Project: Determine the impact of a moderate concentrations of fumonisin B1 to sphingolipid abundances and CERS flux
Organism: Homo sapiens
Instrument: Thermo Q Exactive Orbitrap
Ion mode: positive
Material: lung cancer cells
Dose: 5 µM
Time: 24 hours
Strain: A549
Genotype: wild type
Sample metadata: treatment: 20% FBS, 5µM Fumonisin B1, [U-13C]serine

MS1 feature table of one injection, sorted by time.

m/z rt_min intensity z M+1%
2234.931 11.02 2.7e5 2 237
532.466 11.02 2.6e5 - -
803.554 11.02 2.6e5 - -
341.305 11.02 1.1e6 1 35
1617.095 11.02 7.7e5 1 118
489.415 11.02 6.0e5 - -
607.566 11.02 5.6e5 - -
1792.651 11.02 4.6e5 - -
1641.097 11.02 4.3e5 - -
378.212 11.02 3.2e5 - -
930.849 11.02 3.0e5 - -
856.569 11.02 2.4e5 - -
672.541 11.02 2.0e5 - -
727.575 11.02 2.0e5 - -
925.520 11.03 6.8e5 - -
624.593 11.03 5.3e5 1 60
1694.139 11.03 4.9e5 - -
1579.082 11.03 4.0e5 1 134
734.569 11.03 4.0e5 - -
517.447 11.03 3.5e5 - -
334.186 11.03 2.6e5 - -
666.428 11.03 2.5e5 - -
1727.115 11.04 1.5e6 - -
662.512 11.04 5.7e5 - -
795.549 11.04 4.3e5 - -
383.330 11.04 3.4e5 - -
756.290 11.04 3.0e5 - -
836.544 11.05 1.3e6 - -
792.579 11.05 1.1e6 1 45
654.259 11.05 9.1e5 1 23
841.560 11.05 8.3e5 1 35
1675.101 11.05 7.4e5 - -
1677.105 11.05 6.9e5 - -
692.334 11.05 6.1e5 - -
1642.104 11.05 2.6e5 - -
708.554 11.06 1.0e6 1 54
902.817 11.06 7.3e5 - -
1724.097 11.06 6.6e5 1 110
790.313 11.06 5.6e5 - -
1696.163 11.06 5.1e5 1 99
619.560 11.06 3.2e5 - -
1523.113 11.06 2.3e5 - -
1656.111 11.06 2.2e5 - -
1699.101 11.07 1.1e6 1 103
876.290 11.07 5.2e5 - -
1627.090 11.07 5.0e5 - -
1603.090 11.07 4.5e5 1 108
772.302 11.07 3.2e5 - -
931.529 11.07 2.5e5 - -
368.425 11.08 2.0e5 - -
1630.102 11.09 1.0e6 1 64
1606.100 11.09 9.1e5 1 73
858.280 11.09 4.7e5 - -
1760.180 11.09 4.1e5 1 90
923.789 11.09 3.8e5 - -
789.575 11.09 3.5e5 1 79
1545.087 11.09 3.4e5 - -
736.585 11.09 2.4e5 - -
1766.140 11.09 2.0e5 - -
1480.890 11.09 1.9e5 - -
759.338 11.09 1.7e6 1 36
834.525 11.09 7.2e5 1 71
1628.094 11.09 4.6e5 - -
689.494 11.09 4.4e5 - -
714.543 11.09 4.0e5 - -
738.543 11.09 3.6e5 - -
764.293 11.09 3.5e5 - -
1648.149 11.09 3.2e5 - -
832.570 11.09 3.1e5 - -
786.564 11.09 2.9e5 - -
952.833 11.09 2.7e5 - -
844.585 11.09 2.6e5 - -
506.442 11.09 2.4e5 - -
1521.084 11.09 2.4e5 - -
694.481 11.09 2.2e5 - -
437.435 11.09 2.0e5 - -
1743.152 11.09 1.9e5 1 113
615.535 11.10 1.5e6 1 47
892.591 11.10 9.6e5 1 46
1671.143 11.10 7.9e5 1 64
868.591 11.10 6.9e5 1 51
728.296 11.10 5.5e5 - -
851.564 11.10 4.6e5 - -
875.565 11.10 4.5e5 - -
776.520 11.10 3.8e5 - -
760.201 11.10 3.6e5 - -
547.472 11.10 3.3e5 - -
897.547 11.10 3.3e5 - -
972.802 11.10 3.2e5 - -
1690.113 11.10 2.7e5 1 100
1582.099 11.10 2.6e5 - -
321.173 11.10 2.5e5 - -
523.472 11.10 2.0e5 - -
793.559 11.11 1.7e6 - -
878.578 11.11 1.0e6 - -
712.492 11.11 7.9e5 1 46
826.536 11.11 4.3e5 - -
1666.110 11.11 4.1e5 1 85
1729.130 11.11 3.4e5 - -
760.266 11.11 3.2e5 - -
861.536 11.11 2.7e5 - -
811.529 11.11 2.6e5 - -
827.710 11.11 2.1e5 - -
1439.882 11.11 2.0e5 - -
937.569 11.11 2.0e5 - -
902.579 11.11 1.8e5 - -
826.559 11.12 7.8e5 1 47
872.770 11.12 4.5e5 - -
923.291 11.12 3.9e5 - -
563.504 11.12 2.5e5 - -
821.566 11.12 2.4e5 - -
657.235 11.12 1.8e5 - -
726.544 11.12 1.6e5 - -
715.575 11.13 1.3e6 1 51
688.491 11.13 9.6e5 - -
750.564 11.13 5.6e5 1 39
1594.104 11.13 3.3e5 1 107
1644.118 11.13 2.0e5 - -
873.547 11.13 1.7e5 - -
776.544 11.14 1.6e6 1 69
742.538 11.14 1.3e6 1 48
935.562 11.14 1.2e6 1 54
724.321 11.14 1.1e6 1 33
753.524 11.14 1.0e6 - -
1695.146 11.14 2.2e5 - -
923.638 11.15 1.7e6 1 60
803.557 11.15 1.1e6 - -
564.429 11.15 1.1e6 1 28
801.536 11.15 7.3e5 - -
758.286 11.15 6.3e5 1 40
516.426 11.15 4.4e5 - -
794.561 11.15 4.0e5 - -
796.549 11.15 3.7e5 - -
813.533 11.15 3.6e5 - -
741.347 11.15 3.4e5 - -
690.498 11.15 2.8e5 - -
1620.115 11.15 2.6e5 - -
813.575 11.16 6.4e5 1 52
798.526 11.16 2.8e5 - -
798.279 11.16 2.4e5 - -
773.353 11.16 2.2e5 - -
1656.121 11.16 2.1e5 - -
749.544 11.16 1.9e5 - -
807.302 11.16 1.7e5 - -
756.327 11.16 8.2e5 1 32
838.559 11.16 7.2e5 - -
798.556 11.16 2.9e5 - -
664.457 11.16 2.7e5 - -
547.403 11.16 2.1e5 - -
768.494 11.16 1.6e5 - -
874.275 11.17 6.4e5 1 45
891.301 11.17 6.0e5 - -
788.297 11.17 4.9e5 - -
589.556 11.17 2.8e5 - -
762.507 11.18 1.2e6 1 41
914.612 11.18 1.1e6 1 52
617.550 11.18 9.6e5 1 39
691.575 11.18 8.7e5 1 50
1464.893 11.18 4.3e5 1 73
853.573 11.18 3.7e5 - -
812.571 11.18 2.9e5 - -
863.549 11.18 2.2e5 - -
768.579 11.19 1.6e6 1 49
790.563 11.19 1.3e6 - -
595.560 11.19 7.3e5 - -
894.607 11.19 4.8e5 1 47
1481.924 11.19 4.1e5 1 82
1681.127 11.19 2.5e5 - -
1453.101 11.19 2.1e5 - -
879.572 11.20 7.8e5 - -
750.506 11.20 2.1e5 - -
778.535 11.21 1.6e6 - -
760.341 11.21 1.0e6 - -
734.569 11.21 9.6e5 1 49
764.293 11.21 7.0e5 1 50
744.317 11.21 5.5e5 - -
747.559 11.21 3.1e5 - -
1592.147 11.22 1.5e6 1 90
569.300 11.22 5.5e5 - -
762.543 11.22 3.3e5 - -
1571.101 11.22 2.9e5 - -
676.491 11.22 2.8e5 - -
1483.929 11.22 2.8e5 - -
540.504 11.23 1.6e6 1 43
1421.107 11.23 1.2e6 1 83
1435.112 11.23 1.0e6 1 50
688.528 11.23 7.1e5 1 43
1471.147 11.23 6.8e5 1 101
1591.135 11.23 4.6e5 - -
712.526 11.23 3.6e5 - -
1494.130 11.23 3.1e5 - -
632.559 11.23 3.0e5 - -
761.525 11.23 2.1e5 - -
835.621 11.23 1.7e6 1 64
1459.123 11.23 1.4e6 1 123
636.496 11.23 1.2e6 1 49
685.565 11.23 1.0e6 1 60
1426.136 11.23 9.6e5 1 92
666.483 11.23 4.6e5 - -
1384.090 11.23 4.4e5 1 110
